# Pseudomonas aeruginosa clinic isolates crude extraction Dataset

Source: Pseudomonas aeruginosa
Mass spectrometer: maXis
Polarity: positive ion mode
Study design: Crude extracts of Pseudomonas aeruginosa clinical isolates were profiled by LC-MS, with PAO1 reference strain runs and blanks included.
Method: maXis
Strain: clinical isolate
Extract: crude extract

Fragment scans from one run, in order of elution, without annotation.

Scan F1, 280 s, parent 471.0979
x = [132.0975, 183.0515, 230.1509, 233.0929, 244.1286, 244.1648, 246.1412, 247.0425, 260.1539, 275.1224, 289.0034, 296.8719, 329.8776, 374.1798, 408.0806, 408.6996, 409.5002, 412.8357]
rel = [11, 10, 10, 10, 15, 31, 12, 100, 11, 10, 10, 10, 10, 10, 10, 10, 10, 12]

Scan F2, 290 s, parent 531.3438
x = [229.1490, 235.1151, 236.1144, 242.1467, 244.1617, 258.1408, 260.1630, 272.1597, 273.1596, 275.1635, 276.1519, 286.1728, 287.1761, 288.1844, 305.0810, 490.1542, 507.1023, 531.3439]
rel = [5, 25, 7, 5, 5, 6, 7, 7, 5, 5, 5, 6, 6, 7, 8, 5, 5, 100]

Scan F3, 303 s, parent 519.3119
x = [244.1649, 258.1432, 259.1457, 260.1590, 261.1624]
rel = [3, 16, 5, 100, 18]

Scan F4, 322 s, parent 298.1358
x = [146.0585, 159.0661, 162.0505, 170.0552, 171.0646, 171.9181, 175.0561, 183.0608, 184.0706, 188.0669, 196.0638, 198.0508, 198.0867, 201.0697, 212.0670, 212.9115, 229.0726, 234.0125]
rel = [32, 24, 22, 39, 21, 23, 27, 30, 18, 100, 21, 56, 42, 19, 26, 30, 20, 39]

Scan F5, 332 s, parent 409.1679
x = [155.0248, 176.0641, 235.8982, 274.1343, 280.3265, 289.0943, 314.8453, 316.8481, 321.2016, 339.2117, 340.2138, 341.2296, 357.2184, 367.1944, 368.8735, 370.8738, 388.8934, 409.1678]
rel = [14, 30, 14, 32, 15, 17, 18, 19, 63, 67, 14, 17, 30, 17, 14, 22, 15, 100]

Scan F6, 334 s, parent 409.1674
x = [234.9216, 250.0439, 274.1362, 283.9146, 288.0822, 293.2469, 303.1143, 321.2034, 331.1613, 332.8493, 334.8470, 339.0708, 339.2155, 342.1277, 357.2235, 370.8724, 370.9004, 409.1671]
rel = [9, 9, 35, 9, 9, 10, 9, 26, 9, 10, 13, 10, 25, 13, 10, 14, 14, 100]

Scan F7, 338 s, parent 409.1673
x = [79.0217, 104.0460, 116.0712, 176.9778, 187.0696, 214.9106, 255.0540, 273.1168, 274.1392, 294.9080, 321.2032, 334.8478, 339.2133, 351.8795, 352.8614, 357.2228, 388.9550, 409.1689]
rel = [11, 10, 10, 10, 11, 10, 12, 11, 11, 10, 48, 17, 39, 10, 11, 16, 10, 100]

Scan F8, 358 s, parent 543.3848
x = [186.1187, 258.1514, 260.1586, 270.1785, 271.1849, 272.1953, 273.1971, 286.1745, 288.1907, 289.1958, 363.1581, 420.3421, 424.4774, 442.4697, 479.1635, 509.3086, 527.3248, 528.3546]
rel = [5, 7, 14, 28, 11, 81, 19, 11, 100, 12, 5, 6, 6, 6, 5, 5, 5, 5]

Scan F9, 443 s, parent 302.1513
x = [137.0010, 144.0419, 162.0569, 166.1207, 175.0598, 194.9450, 196.0964, 200.0667, 209.0818, 214.0840, 230.9277, 245.1069, 269.1310, 276.1494, 284.1077, 286.1739, 300.1898, 300.2249]
rel = [21, 20, 20, 24, 35, 18, 18, 29, 20, 39, 25, 43, 19, 18, 34, 32, 100, 44]

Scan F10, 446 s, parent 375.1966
x = [119.9235, 129.0520, 133.0686, 153.1248, 173.0164, 173.0780, 192.1502, 203.1160, 242.0755, 255.1166, 260.0912, 283.1075, 293.1549, 306.1972, 312.8705, 322.2027, 331.1097, 335.1841]
rel = [71, 68, 57, 100, 58, 73, 58, 59, 58, 92, 68, 63, 58, 58, 65, 58, 58, 70]

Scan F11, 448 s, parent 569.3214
x = [211.1246, 229.0640, 229.1498, 268.1693, 270.1811, 274.1691, 284.1595, 286.1735, 288.1893, 296.1903, 313.0873, 381.2564, 399.1925, 400.2014, 451.1664, 553.3262, 567.3788, 569.3187]
rel = [17, 10, 8, 8, 13, 10, 18, 29, 11, 11, 10, 18, 29, 10, 9, 13, 9, 100]

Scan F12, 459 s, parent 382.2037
x = [129.0517, 147.0636, 161.1163, 163.1440, 184.0513, 185.0116, 193.9853, 203.0132, 213.1085, 227.0179, 243.1010, 251.0435, 273.0212, 283.1505, 287.1126, 315.1404, 359.2155, 375.1770]
rel = [15, 16, 11, 12, 18, 16, 11, 12, 14, 15, 10, 51, 100, 15, 10, 17, 12, 10]

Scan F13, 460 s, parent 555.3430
x = [260.1620, 266.1468, 270.1785, 272.1953, 286.1765, 357.1815, 385.2261, 409.2824, 411.1962, 413.2091, 423.1959, 535.3240, 536.3275, 537.3353, 538.3389, 539.3187, 553.3589, 555.3416]
rel = [14, 41, 62, 21, 41, 18, 22, 36, 43, 23, 15, 50, 19, 100, 39, 21, 22, 93]

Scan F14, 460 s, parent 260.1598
x = [122.0676, 159.0671, 162.0468, 174.0438, 175.0589, 176.0615, 186.0512, 188.0664, 189.0732, 190.0884, 198.9141, 200.9180, 216.9235, 234.9501, 236.9448, 248.9788, 258.1421, 260.1587]
rel = [6, 15, 10, 6, 100, 26, 9, 21, 9, 6, 7, 7, 8, 6, 7, 8, 7, 64]

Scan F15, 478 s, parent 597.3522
x = [182.9977, 211.1259, 229.0612, 240.1452, 267.1638, 282.1411, 286.1706, 298.2079, 312.1919, 314.2056, 399.1885, 400.1937, 409.2838, 410.2900, 577.3749, 579.3430, 589.7713, 597.3538]
rel = [7, 7, 8, 6, 7, 8, 9, 9, 8, 8, 40, 12, 18, 9, 7, 7, 7, 100]

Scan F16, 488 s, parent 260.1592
x = [57.9176, 117.0590, 118.1613, 147.0672, 155.9152, 159.0654, 175.0607, 176.0654, 177.0649, 186.0523, 188.0656, 189.0724, 191.9324, 198.9146, 200.0656, 218.9368, 236.9394, 260.1606]
rel = [8, 8, 8, 10, 8, 11, 93, 12, 9, 28, 14, 13, 8, 18, 10, 12, 24, 100]

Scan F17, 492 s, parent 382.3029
x = [93.0724, 146.0980, 148.1124, 156.1288, 172.0745, 201.0688, 228.9241, 230.9116, 284.1995, 303.6721, 313.1908, 325.1908, 336.3066, 339.2174, 340.2209, 357.2165, 380.2778, 382.3020]
rel = [10, 14, 10, 12, 11, 10, 12, 11, 11, 12, 17, 11, 12, 13, 10, 11, 12, 100]

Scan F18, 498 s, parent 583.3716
x = [229.9545, 270.1808, 286.1758, 288.1887, 296.1987, 297.1919, 298.2097, 327.2252, 385.2186, 411.1916, 437.3084, 438.3207, 519.2546, 564.3605, 567.3499, 568.3616, 568.4168, 583.3729]
rel = [19, 42, 100, 26, 43, 31, 39, 24, 24, 32, 65, 26, 26, 36, 29, 26, 22, 94]

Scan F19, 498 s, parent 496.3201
x = [183.1457, 226.9448, 230.1626, 240.9998, 305.2026, 328.0126, 336.1607, 342.6503, 350.7722, 373.0994, 399.3245, 403.4330, 423.8265, 433.0251, 437.4902, 441.2132, 450.3303, 496.3263]
rel = [22, 26, 27, 24, 26, 23, 26, 24, 24, 23, 22, 28, 28, 24, 27, 22, 24, 100]

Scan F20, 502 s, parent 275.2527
x = [67.9171, 98.9723, 121.0952, 130.0617, 147.0612, 148.0809, 152.0353, 162.0544, 173.0780, 175.0573, 176.0641, 178.1307, 188.0636, 190.0357, 224.1074, 248.1416, 262.1451, 272.1611]
rel = [25, 20, 22, 21, 22, 24, 20, 21, 22, 100, 48, 20, 29, 21, 26, 20, 21, 20]

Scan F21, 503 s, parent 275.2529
x = [55.0063, 80.0505, 92.9081, 128.1340, 135.0515, 160.0643, 175.0582, 176.0607, 184.0729, 187.9030, 188.0667, 189.0728, 192.8870, 202.0780, 226.1099, 247.1337, 259.1490, 273.1563]
rel = [18, 18, 21, 22, 19, 25, 100, 39, 18, 21, 33, 28, 18, 32, 20, 20, 20, 21]

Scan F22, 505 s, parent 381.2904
x = [145.0468, 146.0619, 165.0483, 190.0796, 223.0605, 253.7786, 279.2144, 295.1897, 296.1888, 297.1915, 297.2261, 313.2021, 314.2014, 315.1977, 331.2092, 332.2141, 349.2188, 360.2397]
rel = [11, 15, 11, 11, 13, 13, 27, 100, 22, 13, 21, 64, 32, 15, 99, 23, 12, 15]

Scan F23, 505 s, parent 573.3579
x = [257.2383, 260.1594, 270.1772, 284.1587, 286.1736, 288.1861, 295.1880, 301.2067, 313.1993, 327.1058, 331.2073, 339.2095, 429.2025, 537.3384, 538.3368, 553.3326, 555.3466, 556.3474]
rel = [33, 29, 35, 47, 44, 50, 69, 27, 38, 32, 50, 30, 41, 100, 84, 31, 78, 70]

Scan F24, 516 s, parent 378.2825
x = [95.0844, 112.0242, 130.9981, 222.0517, 223.0457, 226.1518, 241.1326, 245.1531, 247.1462, 267.2863, 290.8946, 323.1209, 323.2185, 341.2301, 341.2964, 344.1947, 359.2353, 378.2858]
rel = [16, 46, 12, 13, 36, 11, 14, 100, 12, 11, 12, 14, 54, 21, 17, 13, 38, 20]

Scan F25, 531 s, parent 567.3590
x = [201.0752, 226.9469, 244.1638, 272.1960, 277.1723, 278.1758, 279.1821, 284.1577, 286.1780, 288.1913, 289.1975, 314.2041, 327.1545, 328.1567, 330.1585, 446.2537, 477.2062, 567.3505]
rel = [6, 9, 10, 8, 100, 24, 12, 10, 21, 12, 7, 8, 63, 10, 10, 9, 7, 8]

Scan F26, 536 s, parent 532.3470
x = [125.1302, 133.0809, 166.0877, 169.2014, 188.1016, 189.0934, 276.1494, 289.2144, 301.1505, 335.2837, 454.9980, 467.2347, 489.2916, 492.3895, 501.2742, 517.6288, 529.3287, 532.3495]
rel = [3, 4, 7, 4, 5, 4, 4, 3, 3, 3, 3, 3, 3, 4, 4, 3, 3, 100]

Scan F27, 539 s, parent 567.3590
x = [184.0891, 226.9435, 244.1619, 270.1805, 272.1915, 277.1715, 278.1788, 279.1842, 280.1957, 286.1739, 288.1899, 313.1274, 313.1723, 327.1551, 329.1610, 532.3584, 532.8585, 565.3010]
rel = [24, 39, 38, 25, 53, 90, 24, 81, 25, 100, 24, 26, 54, 26, 34, 31, 35, 26]

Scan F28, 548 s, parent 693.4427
x = [148.0373, 176.1268, 272.1644, 284.9646, 319.1750, 321.9100, 329.2241, 341.2245, 342.2270, 427.2169, 437.2053, 469.2835, 561.7717, 667.7336, 669.4668, 690.6395, 691.4415, 693.4429]
rel = [13, 13, 16, 19, 14, 14, 12, 14, 13, 15, 15, 15, 15, 15, 15, 13, 16, 100]

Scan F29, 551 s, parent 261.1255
x = [128.1407, 131.0686, 132.9861, 146.0541, 147.0636, 150.1991, 163.1272, 175.0582, 176.0641, 178.0670, 186.0919, 186.2137, 188.1676, 189.0699, 219.0888, 244.1969, 248.1666, 258.7489]
rel = [6, 6, 7, 9, 15, 7, 7, 100, 26, 7, 6, 6, 6, 8, 6, 7, 7, 6]

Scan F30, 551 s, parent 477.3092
x = [135.0389, 153.0505, 154.0506, 162.0367, 171.0602, 244.9995, 261.1348, 296.2656, 305.1635, 305.6754, 306.1610, 365.1860, 417.2888, 418.2768, 428.0560, 474.3280, 475.3291, 477.3079]
rel = [21, 100, 14, 13, 43, 14, 14, 16, 22, 14, 16, 29, 16, 19, 17, 24, 27, 24]

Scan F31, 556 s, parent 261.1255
x = [130.0605, 147.0661, 159.0641, 173.0833, 175.0587, 176.0678, 182.9035, 189.0034, 189.0800, 195.0561, 201.1167, 243.8614, 244.1006, 246.0998, 248.1221, 256.2179, 259.2067, 261.1276]
rel = [25, 14, 19, 14, 100, 42, 14, 16, 28, 15, 16, 14, 13, 18, 18, 13, 15, 14]

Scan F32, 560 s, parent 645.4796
x = [158.9639, 173.0793, 226.9433, 286.1750, 287.1766, 288.1899, 294.9080, 341.2526, 420.8644, 450.8201, 574.0626, 575.4168, 581.3484, 581.7321, 584.8113, 584.9797, 642.4455, 645.4781]
rel = [7, 9, 13, 18, 15, 34, 8, 8, 8, 9, 9, 9, 8, 8, 8, 8, 10, 100]

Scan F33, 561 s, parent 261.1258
x = [93.8615, 130.0636, 139.0871, 147.0576, 159.0626, 162.0468, 172.0721, 175.0595, 176.0186, 176.0630, 186.0834, 216.0668, 219.1094, 233.1021, 234.1144, 245.0898, 246.0998, 259.1138]
rel = [8, 7, 9, 13, 8, 9, 8, 100, 7, 29, 7, 8, 8, 9, 9, 7, 7, 8]

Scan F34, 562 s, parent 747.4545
x = [226.9435, 333.2133, 335.1222, 385.4287, 414.2798, 440.2612, 472.3997, 478.0539, 480.2265, 562.9462, 565.7529, 605.5427, 636.7238, 682.4364, 712.9382, 744.4481, 745.4918, 747.4517]
rel = [8, 8, 8, 8, 9, 8, 9, 8, 9, 8, 9, 9, 11, 8, 8, 8, 12, 100]

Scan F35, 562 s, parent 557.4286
x = [175.0567, 228.2354, 240.9169, 260.1540, 282.2681, 286.1749, 308.8969, 311.2929, 342.3705, 378.8847, 417.1551, 436.3801, 486.3410, 499.1478, 554.4161, 554.4539, 554.9285, 557.4282]
rel = [3, 3, 4, 4, 2, 3, 3, 3, 3, 3, 3, 3, 4, 3, 3, 3, 3, 100]

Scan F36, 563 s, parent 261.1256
x = [63.8952, 148.0761, 151.0950, 158.0209, 162.0544, 165.0969, 172.0747, 173.0388, 173.0859, 174.9857, 175.0251, 175.0592, 176.0645, 188.0701, 201.0688, 204.1037, 223.0546, 233.1172]
rel = [14, 13, 13, 13, 14, 13, 19, 13, 13, 13, 14, 100, 28, 13, 13, 14, 13, 13]

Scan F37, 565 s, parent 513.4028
x = [145.8937, 226.9419, 240.9133, 242.9211, 252.9776, 256.1193, 258.1396, 271.1375, 277.2711, 285.1627, 289.1873, 300.1917, 425.9598, 476.1900, 492.8486, 511.3136, 511.4026, 513.4023]
rel = [3, 4, 3, 4, 3, 7, 12, 6, 3, 4, 3, 3, 3, 4, 3, 3, 4, 100]

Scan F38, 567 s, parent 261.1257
x = [64.0702, 73.9413, 77.9152, 146.0581, 175.0591, 176.0620, 177.0651, 187.0489, 188.0652, 189.0363, 189.0724, 199.9253, 220.0939, 236.9442, 241.1696, 245.1147, 249.9244, 261.1284]
rel = [9, 10, 9, 17, 100, 23, 13, 12, 24, 11, 17, 10, 9, 9, 9, 14, 9, 16]

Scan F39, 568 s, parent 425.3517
x = [90.9704, 130.9525, 191.0049, 211.0962, 223.8991, 224.9014, 240.8732, 240.9090, 296.1972, 316.2148, 330.9008, 343.1328, 360.1850, 378.2732, 378.8499, 388.0299, 392.9588, 425.3521]
rel = [7, 7, 9, 7, 7, 7, 7, 17, 8, 7, 8, 10, 7, 7, 7, 7, 7, 100]

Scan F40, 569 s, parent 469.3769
x = [129.9829, 172.1086, 186.1078, 190.9719, 194.0767, 194.9339, 242.1529, 257.0273, 267.1833, 270.1795, 310.1744, 392.9588, 399.7937, 405.1447, 442.3337, 467.3036, 467.3732, 469.3753]
rel = [27, 13, 13, 12, 16, 14, 13, 13, 16, 14, 13, 13, 16, 17, 15, 14, 16, 100]

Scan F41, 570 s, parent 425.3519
x = [147.9575, 153.0622, 173.0885, 218.9122, 222.9062, 240.9118, 241.9208, 283.1844, 286.1740, 288.1397, 295.1848, 342.8353, 357.1431, 360.8572, 365.3372, 372.8766, 387.1958, 425.3541]
rel = [17, 19, 15, 14, 50, 17, 24, 15, 21, 17, 18, 15, 15, 16, 18, 19, 15, 100]

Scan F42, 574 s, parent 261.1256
x = [115.8720, 135.8316, 146.0564, 147.1626, 159.0667, 174.0528, 175.0581, 176.0601, 186.9364, 187.0597, 188.0687, 189.0758, 190.0824, 191.0874, 200.0744, 202.0798, 247.1221, 261.1271]
rel = [11, 8, 8, 8, 13, 8, 100, 15, 8, 11, 24, 15, 8, 9, 9, 9, 8, 22]

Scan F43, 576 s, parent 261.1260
x = [58.9530, 107.8890, 134.0548, 138.9721, 144.0759, 146.0571, 147.0695, 158.0634, 159.0625, 173.0283, 175.0584, 176.0645, 186.0943, 188.9980, 234.1083, 245.0836, 245.1129, 261.1274]
rel = [10, 12, 13, 11, 11, 18, 12, 12, 15, 13, 100, 10, 12, 11, 12, 11, 18, 18]

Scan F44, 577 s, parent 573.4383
x = [226.9451, 245.8502, 273.2029, 275.1930, 288.1864, 289.1932, 291.1931, 293.2039, 302.1718, 303.2170, 316.2134, 321.2344, 347.8503, 372.4389, 421.3092, 460.8335, 483.8423, 556.3538]
rel = [22, 30, 34, 35, 34, 37, 35, 71, 28, 49, 36, 100, 22, 23, 23, 33, 25, 29]

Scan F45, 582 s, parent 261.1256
x = [94.0466, 117.0354, 131.0435, 134.0502, 144.0735, 146.0567, 158.0627, 159.0644, 164.8210, 173.0702, 174.0499, 175.0605, 176.0645, 187.0506, 188.0652, 248.1359, 252.2441, 261.1257]
rel = [9, 10, 9, 9, 11, 17, 12, 19, 9, 9, 11, 100, 25, 16, 28, 11, 11, 42]

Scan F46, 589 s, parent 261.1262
x = [49.9643, 141.0291, 146.0586, 147.0676, 159.0979, 164.1424, 167.0424, 170.0248, 175.0579, 182.1162, 188.0646, 189.0742, 190.0842, 220.1352, 244.0851, 245.1147, 245.1366, 261.1267]
rel = [11, 8, 18, 22, 9, 11, 9, 9, 100, 11, 28, 23, 10, 9, 11, 12, 12, 22]

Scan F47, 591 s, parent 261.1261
x = [133.0486, 144.0735, 146.0605, 147.0629, 159.0678, 160.0704, 175.0584, 176.0653, 186.0623, 188.0689, 192.0289, 202.0798, 204.1719, 207.0983, 230.0993, 246.1091, 248.1266, 259.1202]
rel = [18, 16, 30, 26, 17, 23, 100, 33, 17, 17, 17, 40, 17, 17, 19, 20, 64, 17]

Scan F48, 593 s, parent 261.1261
x = [56.9558, 58.0615, 59.9684, 93.8885, 104.9100, 133.0480, 142.0774, 147.0658, 175.0589, 176.0637, 177.0641, 186.0522, 187.0533, 188.0667, 189.0733, 217.9685, 245.0805, 261.1254]
rel = [12, 15, 15, 13, 12, 12, 13, 18, 100, 42, 12, 16, 14, 30, 12, 14, 14, 20]

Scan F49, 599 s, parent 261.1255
x = [119.0733, 120.0717, 144.0592, 146.0584, 175.0587, 175.0909, 175.1146, 176.0648, 187.9930, 188.0660, 189.0691, 190.0791, 210.1349, 214.1531, 245.0933, 247.1274, 248.1306, 249.1182]
rel = [20, 23, 20, 35, 100, 22, 22, 31, 21, 22, 20, 21, 21, 20, 36, 37, 44, 20]

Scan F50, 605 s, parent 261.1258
x = [71.9875, 120.0390, 146.0564, 146.9672, 147.0667, 159.0664, 162.0544, 175.0591, 176.0647, 185.8583, 204.0980, 230.0782, 240.0404, 245.1072, 248.1165, 258.0999, 259.2067, 261.1233]
rel = [10, 11, 13, 9, 16, 28, 10, 100, 18, 11, 9, 11, 9, 15, 11, 11, 9, 11]

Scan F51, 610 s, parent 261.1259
x = [135.1694, 139.8622, 146.0577, 147.0672, 162.0507, 175.0582, 176.0630, 185.1160, 187.0560, 188.0651, 189.0656, 202.0939, 245.1053, 246.1029, 247.1177, 248.1213, 259.1106, 261.1285]
rel = [10, 11, 17, 20, 16, 100, 11, 12, 10, 15, 11, 10, 16, 11, 17, 17, 10, 30]

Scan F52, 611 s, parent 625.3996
x = [113.1349, 230.7394, 244.1648, 313.1736, 314.1820, 335.2133, 336.2162, 337.2220, 385.1935, 386.1978, 387.1935, 625.4089]
rel = [2, 2, 3, 6, 5, 100, 16, 3, 31, 6, 2, 10]

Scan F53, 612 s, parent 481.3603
x = [94.8682, 116.0562, 126.1245, 221.2817, 251.9852, 263.1944, 264.1963, 269.2192, 270.8436, 312.1662, 313.1787, 314.1811, 315.1714, 355.9845, 433.2031, 450.3768, 479.2985, 481.3590]
rel = [7, 9, 8, 7, 8, 49, 30, 7, 7, 17, 22, 9, 7, 8, 9, 8, 7, 100]

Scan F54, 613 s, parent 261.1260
x = [67.0560, 73.0444, 114.8956, 129.0701, 133.0516, 146.0583, 150.1211, 156.9351, 168.1780, 175.0573, 176.0291, 176.0603, 188.0682, 190.0796, 195.7930, 230.0933, 232.2829, 248.1268]
rel = [17, 12, 14, 12, 14, 14, 14, 12, 12, 100, 12, 32, 38, 16, 14, 14, 16, 14]

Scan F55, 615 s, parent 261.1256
x = [130.0549, 139.0237, 152.0550, 158.0559, 159.0678, 160.0753, 173.9689, 175.0581, 176.0376, 176.0705, 188.0685, 189.0855, 219.1212, 220.0939, 234.1144, 253.3130, 259.1490, 261.1229]
rel = [11, 10, 10, 10, 14, 12, 8, 100, 12, 9, 21, 22, 8, 13, 16, 13, 6, 6]

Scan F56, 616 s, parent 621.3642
x = [131.0185, 149.8531, 175.0567, 218.9681, 233.2205, 263.1925, 313.0043, 313.1752, 313.7402, 314.1748, 315.1684, 378.6950, 553.1214, 553.3804, 554.3811, 555.3790, 619.3658, 619.4417]
rel = [5, 6, 5, 6, 5, 28, 5, 100, 5, 23, 10, 6, 5, 84, 31, 15, 7, 7]

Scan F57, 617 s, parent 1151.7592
x = [553.3787, 554.3821, 555.3832, 556.3845, 621.3649, 622.3707]
rel = [100, 33, 11, 5, 4, 3]

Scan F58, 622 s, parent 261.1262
x = [83.0120, 133.0532, 146.0579, 147.0674, 157.9534, 162.0549, 175.0584, 176.0661, 177.0652, 186.0861, 188.0703, 189.0768, 221.1072, 238.7356, 247.1337, 248.1127, 249.1452, 261.1268]
rel = [10, 11, 29, 27, 16, 13, 100, 19, 11, 13, 41, 12, 11, 11, 12, 11, 12, 40]

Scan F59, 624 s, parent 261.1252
x = [77.0398, 88.0723, 146.0547, 147.0653, 159.0617, 174.0529, 175.0592, 176.0643, 186.0517, 188.0662, 189.0755, 200.1054, 202.0883, 219.0917, 236.2191, 244.9373, 245.1210, 261.1234]
rel = [14, 14, 14, 32, 15, 12, 100, 28, 13, 24, 16, 12, 13, 14, 15, 13, 31, 12]

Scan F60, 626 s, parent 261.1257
x = [129.0565, 130.0640, 132.0404, 146.0572, 147.0636, 159.0652, 160.1003, 162.0537, 175.0602, 176.0644, 188.0677, 189.0712, 211.7874, 237.9986, 246.1073, 247.1176, 259.1466, 261.1285]
rel = [9, 18, 11, 21, 17, 8, 8, 23, 100, 25, 10, 9, 9, 9, 17, 9, 9, 14]

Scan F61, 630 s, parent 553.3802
x = [263.1909, 264.1978, 312.1620, 313.1751, 314.1773, 315.1723, 553.3792]
rel = [8, 3, 3, 100, 17, 7, 21]

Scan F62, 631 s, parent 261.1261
x = [65.8949, 87.0264, 89.0081, 104.0480, 130.0640, 146.0551, 159.0626, 162.0519, 172.0742, 175.0582, 176.0677, 177.0625, 188.0744, 245.1158, 246.0998, 247.1138, 248.1196, 261.1225]
rel = [9, 10, 13, 10, 20, 10, 19, 26, 10, 100, 12, 10, 14, 15, 10, 13, 9, 14]

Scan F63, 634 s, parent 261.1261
x = [78.0627, 103.0522, 105.9987, 139.0448, 140.0835, 143.1725, 146.0606, 147.0661, 175.0596, 176.0621, 177.0572, 188.0660, 190.0796, 201.1393, 233.2782, 246.1185, 247.1243, 248.1301]
rel = [15, 24, 15, 17, 17, 18, 17, 39, 100, 20, 16, 48, 16, 20, 19, 16, 27, 31]

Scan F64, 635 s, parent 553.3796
x = [137.0560, 158.9599, 184.9834, 226.9512, 243.1196, 263.1917, 281.2031, 296.1959, 312.1624, 313.1753, 314.1770, 315.1750, 316.1907, 370.1393, 419.2418, 550.6028, 551.3520, 553.3792]
rel = [2, 4, 2, 3, 2, 10, 2, 4, 3, 100, 23, 9, 2, 3, 2, 3, 4, 24]

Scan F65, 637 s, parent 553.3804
x = [109.9232, 147.8341, 188.2304, 191.1699, 216.9203, 218.8033, 245.8814, 263.1898, 264.1978, 286.1732, 299.1863, 312.1664, 313.1740, 314.1784, 315.1697, 359.1929, 551.3264, 553.3781]
rel = [2, 2, 3, 3, 4, 2, 2, 5, 4, 4, 3, 3, 100, 17, 6, 2, 3, 36]

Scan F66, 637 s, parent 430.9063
x = [90.9748, 111.0879, 152.0893, 154.0950, 155.2007, 158.9604, 159.9646, 226.9484, 253.9624, 287.1783, 293.1311, 299.2310, 322.8492, 359.1326, 361.3637, 385.2960, 429.2704, 429.3014]
rel = [28, 10, 10, 9, 9, 100, 13, 31, 9, 8, 10, 11, 9, 9, 9, 9, 9, 39]

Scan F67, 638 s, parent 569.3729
x = [106.9387, 122.0918, 158.9613, 226.9464, 227.9468, 256.1447, 284.1617, 286.1477, 286.1765, 287.1770, 311.1104, 313.1838, 322.8658, 362.9205, 390.8421, 500.3750, 567.4243, 569.3719]
rel = [5, 7, 34, 100, 7, 8, 8, 6, 8, 5, 5, 5, 5, 7, 7, 6, 6, 100]

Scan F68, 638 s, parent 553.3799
x = [51.0315, 93.9887, 161.0760, 217.0855, 226.9212, 226.9454, 244.1235, 263.1930, 269.7678, 312.1680, 313.1738, 314.1776, 315.1748, 316.1725, 376.1562, 402.9577, 550.6024, 553.3778]
rel = [3, 4, 3, 3, 3, 5, 3, 15, 4, 4, 100, 23, 7, 4, 3, 3, 3, 22]

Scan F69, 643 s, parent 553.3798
x = [86.9652, 158.8195, 171.8608, 260.1722, 263.1924, 270.1747, 286.1732, 288.1830, 289.2110, 306.9669, 312.1636, 313.1759, 314.1755, 315.1734, 392.2966, 429.2297, 551.3524, 553.3772]
rel = [3, 3, 4, 4, 5, 14, 8, 5, 4, 3, 5, 100, 21, 10, 3, 3, 13, 20]

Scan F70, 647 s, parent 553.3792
x = [189.0855, 210.1003, 257.2346, 263.1901, 270.1749, 274.1072, 286.1755, 313.1737, 314.1778, 315.1740, 371.2652, 407.1650, 424.2006, 503.6015, 523.3374, 550.3724, 551.3522, 553.3778]
rel = [6, 6, 7, 6, 10, 7, 20, 100, 16, 10, 7, 6, 7, 6, 7, 8, 16, 35]

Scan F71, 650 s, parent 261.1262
x = [63.0475, 76.8775, 84.9129, 130.0572, 130.1003, 146.0547, 147.0618, 147.0830, 161.0356, 175.0597, 176.0628, 188.0675, 214.9281, 231.0930, 234.1175, 238.9969, 246.1154, 247.1232]
rel = [13, 14, 12, 12, 13, 20, 20, 12, 16, 100, 21, 20, 13, 13, 14, 13, 14, 22]

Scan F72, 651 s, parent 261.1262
x = [106.0786, 116.0455, 147.0615, 158.0664, 163.0510, 172.0668, 173.1199, 175.0585, 176.0616, 181.0281, 188.0661, 189.1128, 204.0980, 220.0850, 244.1037, 248.1218, 259.1330, 261.1251]
rel = [11, 12, 11, 11, 12, 10, 11, 100, 26, 11, 20, 10, 11, 15, 11, 12, 10, 39]

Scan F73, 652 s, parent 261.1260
x = [80.0523, 130.0604, 146.0554, 147.0646, 148.0688, 158.0584, 175.0603, 187.0533, 188.0681, 189.0685, 200.1110, 207.0554, 217.7835, 245.1101, 247.1332, 248.1242, 252.9175, 261.1263]
rel = [22, 15, 16, 36, 14, 15, 100, 15, 41, 33, 14, 15, 15, 15, 16, 26, 17, 28]

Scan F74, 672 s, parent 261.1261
x = [55.9649, 59.0279, 63.0790, 105.0323, 147.0594, 159.0703, 172.0775, 175.0597, 187.0560, 188.0665, 191.0791, 192.1061, 202.0798, 236.9993, 246.1310, 247.1104, 248.1205, 261.1224]
rel = [14, 14, 17, 15, 29, 17, 15, 100, 25, 36, 12, 14, 12, 14, 19, 13, 26, 21]
